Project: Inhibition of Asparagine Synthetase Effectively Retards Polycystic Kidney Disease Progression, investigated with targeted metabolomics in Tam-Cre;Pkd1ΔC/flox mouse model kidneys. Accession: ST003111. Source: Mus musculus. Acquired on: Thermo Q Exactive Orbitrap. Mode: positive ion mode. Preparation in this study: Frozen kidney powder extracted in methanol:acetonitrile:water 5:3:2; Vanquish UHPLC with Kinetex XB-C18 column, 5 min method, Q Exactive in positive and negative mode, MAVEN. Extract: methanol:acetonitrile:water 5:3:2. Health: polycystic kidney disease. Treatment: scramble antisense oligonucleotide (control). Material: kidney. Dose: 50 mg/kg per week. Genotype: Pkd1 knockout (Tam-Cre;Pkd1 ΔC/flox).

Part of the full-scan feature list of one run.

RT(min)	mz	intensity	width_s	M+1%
1.03	464.081	1.8e5	3	18
1.05	218.139	6.6e5	4	12
1.05	99.014	3.0e5	5	-
1.05	173.078	9.7e4	8	-
1.06	262.165	1.3e5	4	-
1.07	153.066	9.8e4	9	-
1.07	90.009	1.4e5	12	-
1.07	232.980	1.1e5	6	-
1.11	110.020	1.3e6	22	-
1.12	91.006	1.7e5	51	-
1.13	110.522	1.4e5	8	-
1.13	250.093	1.1e5	6	-
1.15	116.962	6.7e4	55	-
1.16	85.076	6.2e4	16	-
1.17	99.014	3.1e5	3	-
1.18	111.020	1.3e6	32	-
1.18	110.020	1.3e6	35	-
1.18	143.040	1.1e5	42	-
1.18	113.528	8.7e4	60	-
1.18	110.542	6.2e4	35	-
1.21	81.521	4.2e5	54	-
1.21	117.066	5.6e4	67	-
1.21	100.510	7.9e5	56	-
1.22	110.522	1.3e5	6	-
1.24	83.038	6.3e4	26	-
1.25	82.537	5.5e5	57	-
1.25	101.509	1.2e5	45	-
1.30	99.014	2.8e5	2	-
1.31	70.013	1.6e5	49	-
1.31	91.028	7.4e4	48	-
1.31	130.967	4.4e5	46	-
1.31	90.008	1.1e5	1	-
1.31	161.970	9.3e4	42	-
1.32	110.522	9.1e4	2	-
1.32	276.897	5.2e4	35	-
1.34	162.998	6.8e4	36	-
1.34	112.520	6.1e4	25	-
1.34	110.522	1.3e5	2	-
1.34	73.532	9.7e4	43	-
1.34	130.008	9.6e4	48	-
